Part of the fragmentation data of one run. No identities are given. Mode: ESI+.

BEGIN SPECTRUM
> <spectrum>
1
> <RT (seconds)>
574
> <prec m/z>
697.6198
   Ion m/z I(rel) (%)
=====================
   59.0632         15
  149.0956          7
  163.1088          5
  165.0893         51
  177.0889          4
  187.1141          6
  191.1083          7
  205.1213          5
  401.3350          5
  429.2369          8
  429.3291          7
  429.3697        100
  600.4376          6
  697.6224         28
END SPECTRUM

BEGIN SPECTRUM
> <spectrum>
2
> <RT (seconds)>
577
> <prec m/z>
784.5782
   Ion m/z I(rel) (%)
=====================
  184.0726         37
  536.4369          7
  782.5670        100
  784.5837         94
END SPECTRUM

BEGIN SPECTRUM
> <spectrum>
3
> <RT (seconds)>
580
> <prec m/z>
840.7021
   Ion m/z I(rel) (%)
=====================
  184.0724         31
  383.3278          4
  515.4097          5
  543.4409          5
  545.4539          5
  599.5015          5
  750.5516          8
  764.5775          7
  764.6730         17
  810.5959        100
  812.6125         97
  823.6724          4
  840.7005         65
END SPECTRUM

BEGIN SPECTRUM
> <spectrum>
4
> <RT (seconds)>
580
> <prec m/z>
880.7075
   Ion m/z I(rel) (%)
=====================
  184.0729         32
  383.3297          5
  465.3925          4
  515.4123          5
  519.4419          7
  543.4352          9
  545.4560          7
  569.4568          4
  573.4850          6
  595.4673          5
  597.4863          7
  599.4962          7
  750.5616          8
  764.6030          7
  764.6666         11
  810.5967         91
  812.6102         85
  812.7276          4
  823.6708          4
  840.6136          4
  840.7055        100
  880.7107         90
END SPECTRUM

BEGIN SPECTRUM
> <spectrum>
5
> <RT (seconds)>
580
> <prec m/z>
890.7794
   Ion m/z I(rel) (%)
=====================
  184.0725          7
  545.4575          4
  569.4540          5
  571.4716          3
  575.5000          4
  577.5137         17
  591.4962         24
  595.4713          2
  597.4866          3
  599.4995          3
  603.5340          8
  617.5124         19
  623.5033          3
  764.6749          5
  810.5941         34
  812.6094         29
  823.6780          3
  840.7027         34
  873.6940          2
  873.7439          7
  880.7095         56
  890.7716        100
END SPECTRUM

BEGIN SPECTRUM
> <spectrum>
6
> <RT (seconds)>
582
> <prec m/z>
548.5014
   Ion m/z I(rel) (%)
=====================
  107.0506          4
  149.0228         89
  149.0570         36
  163.1109          6
  167.0677          9
  173.0518          7
  177.0050         33
  177.0432         56
  191.0692         16
  195.0161         80
  195.0533         57
  205.0863         11
  209.0851         12
  213.0358          5
  218.0698         10
  219.0547         85
  219.0877         45
  219.1694          6
  237.0249         12
  237.0620         48
  237.0993         35
  260.0813          5
  279.0908        100
  279.1073         21
  279.1308         14
  279.1629          5
  279.1948          5
  419.3501         30
  475.4136         40
  548.5054         28
END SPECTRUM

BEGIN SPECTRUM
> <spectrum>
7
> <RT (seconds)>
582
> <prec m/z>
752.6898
   Ion m/z I(rel) (%)
=====================
   88.1119          6
  219.0551          4
  279.0966          9
  297.2403         12
  369.3503        100
  419.3529          5
  665.5824         12
  682.6125         22
  752.6812         22
END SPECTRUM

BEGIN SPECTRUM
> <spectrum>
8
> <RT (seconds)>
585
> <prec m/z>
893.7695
   Ion m/z I(rel) (%)
=====================
  243.2091          5
  261.2204          6
  335.2555          5
  337.2719          9
  571.4688         13
  572.4726          8
  573.4855         14
  574.4887         10
  577.5140          9
  578.5194          6
  593.4522          5
  593.5089          9
  594.4579          4
  594.5110          7
  595.4669         41
  596.4717         30
  597.4839        100
  598.4875         69
  599.4995         28
  600.5035         18
  619.5257         14
  620.5301         11
  621.4822          5
  857.6976          4
  858.7017          6
  866.7162          5
  871.6702         10
  875.7059         35
  876.7089         51
END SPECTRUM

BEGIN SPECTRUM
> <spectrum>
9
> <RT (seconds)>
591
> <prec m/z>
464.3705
   Ion m/z I(rel) (%)
=====================
  149.0229        100
  167.0327         11
  279.1582          6
  391.2812         13
END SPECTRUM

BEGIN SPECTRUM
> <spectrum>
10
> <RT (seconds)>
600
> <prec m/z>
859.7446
   Ion m/z I(rel) (%)
=====================
  599.4973          4
  823.6700         10
  849.6887        100
  856.7269         26
  859.7393         13
END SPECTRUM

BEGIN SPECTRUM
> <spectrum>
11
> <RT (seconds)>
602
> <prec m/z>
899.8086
   Ion m/z I(rel) (%)
=====================
  597.4825         21
  599.5005         96
  600.5021         10
  601.5129         39
  602.5103         13
  879.7357         31
  882.7489         11
  896.7672        100
END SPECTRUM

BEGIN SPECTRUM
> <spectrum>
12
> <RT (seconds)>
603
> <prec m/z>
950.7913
   Ion m/z I(rel) (%)
=====================
  925.7209         52
  940.8290        100
  950.7977         23
END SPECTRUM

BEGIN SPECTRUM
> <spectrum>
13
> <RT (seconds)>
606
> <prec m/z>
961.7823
   Ion m/z I(rel) (%)
=====================
   59.0629          7
  924.7935         23
  937.7905        100
  954.7450         10
  954.8380         50
  961.7905         56
END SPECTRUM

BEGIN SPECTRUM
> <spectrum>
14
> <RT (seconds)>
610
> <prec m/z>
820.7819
   Ion m/z I(rel) (%)
=====================
  521.4545         80
  523.4703         83
  547.4702        100
  549.4860         34
  575.5013         86
  577.5157         15
  603.5319         22
  803.7065          5
END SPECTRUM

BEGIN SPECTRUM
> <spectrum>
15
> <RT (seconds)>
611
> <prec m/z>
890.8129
   Ion m/z I(rel) (%)
=====================
   88.1130          9
  547.4702         75
  549.4854        100
  573.4848         47
  575.5001         61
  577.5171          9
  601.5164         72
  603.5308          8
  829.7277          5
  846.7497         18
  890.8059         63
END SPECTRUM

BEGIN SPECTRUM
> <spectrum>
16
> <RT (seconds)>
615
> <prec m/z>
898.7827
   Ion m/z I(rel) (%)
=====================
  263.2359          9
  337.2723          5
  339.2881          6
  599.4970         80
  601.5120         93
  602.5439          5
  603.1171          7
  603.5261         28
  851.7018          6
  863.7423         12
  881.7496         96
  893.6947          5
  895.8993          8
  898.7748        100
END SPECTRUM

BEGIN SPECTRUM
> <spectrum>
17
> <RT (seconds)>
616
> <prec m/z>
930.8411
   Ion m/z I(rel) (%)
=====================
  601.5156         11
  623.4991          5
  625.5135          5
  905.7549          5
  922.7795         35
  927.7370        100
  927.8082         48
  930.8395         20
END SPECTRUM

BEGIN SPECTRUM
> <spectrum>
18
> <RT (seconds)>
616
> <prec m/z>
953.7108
   Ion m/z I(rel) (%)
=====================
  601.5165          8
  623.5023          5
  905.7578          4
  922.7830         34
  927.7355        100
  927.8101         55
  930.7480         48
  930.8394         56
END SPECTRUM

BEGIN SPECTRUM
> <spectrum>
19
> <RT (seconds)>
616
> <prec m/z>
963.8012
   Ion m/z I(rel) (%)
=====================
   59.0630          5
  601.5162          4
  922.7805         12
  927.7317         39
  927.8146         19
  930.7498         16
  930.8347         17
  953.7455        100
  963.8073         29
END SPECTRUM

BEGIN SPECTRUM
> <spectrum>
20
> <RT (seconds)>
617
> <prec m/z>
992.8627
   Ion m/z I(rel) (%)
=====================
   88.1133         14
  878.7284          5
  922.7792         12
  927.7400         37
  927.8088         18
  930.7507         16
  930.8403         17
  953.7355        100
  953.8163          4
  963.7127         10
  963.8054         54
  992.8541         73
END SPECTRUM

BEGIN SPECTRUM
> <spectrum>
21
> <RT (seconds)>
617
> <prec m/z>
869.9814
   Ion m/z I(rel) (%)
=====================
  535.4655         22
  537.4844         27
  549.4816          6
  561.4827         28
  563.4965         14
  575.5005         26
  577.5132         10
  589.5132          6
  834.5927          8
  834.7484        100
END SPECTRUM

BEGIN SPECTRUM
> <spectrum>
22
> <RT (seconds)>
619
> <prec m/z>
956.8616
   Ion m/z I(rel) (%)
=====================
  102.1282         18
  601.5145         19
  603.5313         10
  627.5287          6
  649.5118         13
  651.5320          7
  931.7685          8
  939.7697          4
  948.7960        100
  956.8550         54
END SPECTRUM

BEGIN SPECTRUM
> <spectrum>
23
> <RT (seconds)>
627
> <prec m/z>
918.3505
   Ion m/z I(rel) (%)
=====================
  611.9159          5
  612.8816         35
  613.8868        100
  614.8948         38
  615.5083          6
  615.8913          6
  903.8042          5
  915.4037          4
  918.3430        100
END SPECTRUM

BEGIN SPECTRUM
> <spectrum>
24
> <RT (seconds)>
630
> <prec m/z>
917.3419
   Ion m/z I(rel) (%)
=====================
  611.8765          8
  612.8811         76
  613.8882         52
  614.8917          5
  905.7525          6
  917.3383        100
END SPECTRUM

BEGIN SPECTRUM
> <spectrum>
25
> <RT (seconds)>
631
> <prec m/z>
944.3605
   Ion m/z I(rel) (%)
=====================
   88.1131         25
  611.8748          9
  612.8831        100
  613.8893         58
  614.8926          5
  917.3424         53
  944.3666         14
END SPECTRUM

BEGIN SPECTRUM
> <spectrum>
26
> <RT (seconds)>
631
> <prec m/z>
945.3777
   Ion m/z I(rel) (%)
=====================
   88.1129         68
   89.1161          5
  611.8737          3
  612.8826         56
  613.8884         32
  917.3391         53
  943.8420          4
  945.3709        100
END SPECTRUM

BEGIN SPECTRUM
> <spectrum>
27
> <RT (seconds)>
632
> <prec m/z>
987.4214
   Ion m/z I(rel) (%)
=====================
   88.1128         12
  944.8589          8
  945.3713          6
  945.8598         13
  970.8757        100
  987.4199         71
END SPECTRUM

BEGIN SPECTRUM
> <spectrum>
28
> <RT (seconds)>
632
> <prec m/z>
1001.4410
   Ion m/z I(rel) (%)
=====================
  102.1282          9
  905.7492          5
  944.8602          5
  945.8607          9
  970.8713         65
  987.4207        100
 1001.4339         35
END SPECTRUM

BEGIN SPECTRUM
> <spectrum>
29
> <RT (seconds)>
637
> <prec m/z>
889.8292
   Ion m/z I(rel) (%)
=====================
  264.2676          5
  589.5157        100
  590.5193         84
  591.5305         41
  592.5345         37
  601.5155         42
  602.5183         38
  603.5306         34
  604.5323         32
  615.5295          5
  616.5344          5
  870.8574         11
  871.7705          6
  871.8613         32
  872.7723         10
END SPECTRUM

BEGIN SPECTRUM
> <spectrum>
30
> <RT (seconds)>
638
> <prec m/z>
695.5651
   Ion m/z I(rel) (%)
=====================
  161.1317          5
  327.2275          5
  369.3493        100
  577.5132         91
  580.5284          7
  695.5696         90
END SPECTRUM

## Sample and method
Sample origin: Homo sapiens
This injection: material: plasma
Project: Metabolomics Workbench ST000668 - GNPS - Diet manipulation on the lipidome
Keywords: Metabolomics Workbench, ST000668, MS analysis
